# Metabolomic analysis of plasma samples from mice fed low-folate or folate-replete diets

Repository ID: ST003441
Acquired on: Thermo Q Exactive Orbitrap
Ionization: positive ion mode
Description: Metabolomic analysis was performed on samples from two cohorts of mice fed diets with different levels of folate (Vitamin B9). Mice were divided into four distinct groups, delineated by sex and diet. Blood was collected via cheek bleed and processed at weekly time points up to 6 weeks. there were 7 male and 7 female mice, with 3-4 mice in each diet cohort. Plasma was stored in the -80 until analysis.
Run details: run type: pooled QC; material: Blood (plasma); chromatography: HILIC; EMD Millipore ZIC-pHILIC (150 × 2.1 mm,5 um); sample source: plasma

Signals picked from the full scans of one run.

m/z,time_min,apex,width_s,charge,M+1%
1091.294,27.37,3.9e4,3,-,-
1079.734,27.38,6.1e4,2,-,-
1045.224,27.38,4.7e4,2,-,-
1055.786,27.38,4.6e4,3,-,-
1030.838,27.38,4.0e4,3,-,-
1043.442,27.38,4.0e4,2,-,-
1088.389,27.39,7.7e4,2,-,-
1089.365,27.39,6.4e4,1,-,-
1075.933,27.39,5.6e4,2,-,-
1044.642,27.39,5.4e4,1,-,-
1088.207,27.39,4.6e4,4,-,-
1092.610,27.40,5.5e4,2,-,-
1092.529,27.40,4.3e4,4,-,-
1043.018,27.40,4.0e4,2,-,-
1050.223,27.41,3.8e4,2,-,-
1085.288,27.41,5.3e4,1,-,-
1092.162,27.42,6.6e4,2,-,-
1084.974,27.42,4.1e4,3,-,-
1085.024,27.42,7.6e4,2,-,-
1085.195,27.42,5.6e4,2,-,-
1052.882,27.42,3.9e4,3,-,-
1053.059,27.43,9.4e4,2,-,-
1012.959,27.43,5.0e4,2,-,-
1009.361,27.43,5.0e4,2,-,-
1036.319,27.43,4.9e4,2,-,-
1040.751,27.43,4.5e4,2,-,-
1081.018,27.43,4.3e4,2,-,-
1046.931,27.43,4.2e4,3,-,-
1039.383,27.43,3.8e4,3,-,-
1053.112,27.43,8.0e4,2,-,-
1036.030,27.43,7.6e4,2,-,-
1097.321,27.44,5.6e4,2,-,-
1097.897,27.44,4.8e4,1,-,-
1046.346,27.44,4.3e4,3,-,-
1078.848,27.44,8.8e4,2,-,-
1089.533,27.45,1.2e5,5,-,-
1084.545,27.45,6.1e4,3,-,-
1051.730,27.45,4.4e4,2,-,-
1082.104,27.45,4.8e4,2,1,71
1092.281,27.45,3.9e4,3,-,-
1097.959,27.45,4.2e4,2,-,-
1043.022,27.46,9.4e4,1,-,-
1091.784,27.46,8.5e4,3,-,-
1090.611,27.46,5.7e4,2,-,-
1031.572,27.46,5.5e4,2,-,-
1048.999,27.46,4.1e4,2,-,-
1083.920,27.46,6.5e4,2,-,-
1082.239,27.46,4.7e4,4,-,-
1037.814,27.46,4.0e4,3,-,-
1045.265,27.46,3.8e4,3,-,-
1089.911,27.47,8.3e4,3,-,-
1091.907,27.47,7.9e4,4,-,-
1088.978,27.47,4.9e4,2,-,-
1027.512,27.47,4.3e4,2,-,-
1092.157,27.47,5.0e4,4,-,-
1040.392,27.47,4.7e4,2,-,-
1029.169,27.48,5.6e4,3,-,-
1087.650,27.48,3.8e4,3,-,-
1086.965,27.48,7.0e4,2,-,-
1089.034,27.48,5.6e4,3,-,-
1033.963,27.48,4.7e4,4,-,-
1054.510,27.48,4.0e4,2,-,-
1056.646,27.48,3.9e4,2,-,-
1019.352,27.49,4.1e4,2,-,-
1074.714,27.49,5.5e4,2,-,-
1061.396,27.49,5.0e4,4,-,-
1075.628,27.49,4.1e4,3,-,-
1096.884,27.49,3.9e4,3,-,-
1045.191,27.50,7.0e4,2,-,-
1079.817,27.50,5.0e4,3,-,-
1068.538,27.50,6.1e4,2,-,-
1081.910,27.50,5.8e4,1,-,-
1054.941,27.50,5.7e4,2,-,-
1062.272,27.50,5.1e4,3,-,-
1029.345,27.50,3.9e4,2,-,-
1093.895,27.50,3.9e4,2,-,-
1050.465,27.51,7.4e4,2,-,-
1092.041,27.51,6.6e4,4,-,-
1049.759,27.51,5.5e4,3,-,-
1074.977,27.51,5.4e4,2,-,-
1090.032,27.51,4.1e4,3,-,-
1019.492,27.51,5.3e4,2,-,-
1097.479,27.51,4.9e4,2,-,-
1079.523,27.51,3.9e4,1,-,-
1068.773,27.52,4.1e4,2,-,-
1039.691,27.52,7.0e4,3,-,-
1008.586,27.52,6.8e4,2,-,-
1082.615,27.52,4.9e4,3,-,-
1045.951,27.52,4.8e4,2,-,-
1078.090,27.52,4.0e4,2,-,-
1065.680,27.53,6.1e4,2,-,-
1057.844,27.53,5.2e4,2,-,-
1022.219,27.53,4.5e4,2,-,-
1031.915,27.53,4.4e4,2,-,-
1041.883,27.54,6.5e4,2,-,-
1054.636,27.54,5.8e4,2,-,-
1077.474,27.54,5.4e4,2,-,-
1073.868,27.54,4.3e4,3,-,-
1074.257,27.54,3.7e4,4,-,-
1096.020,27.54,8.1e4,1,-,-
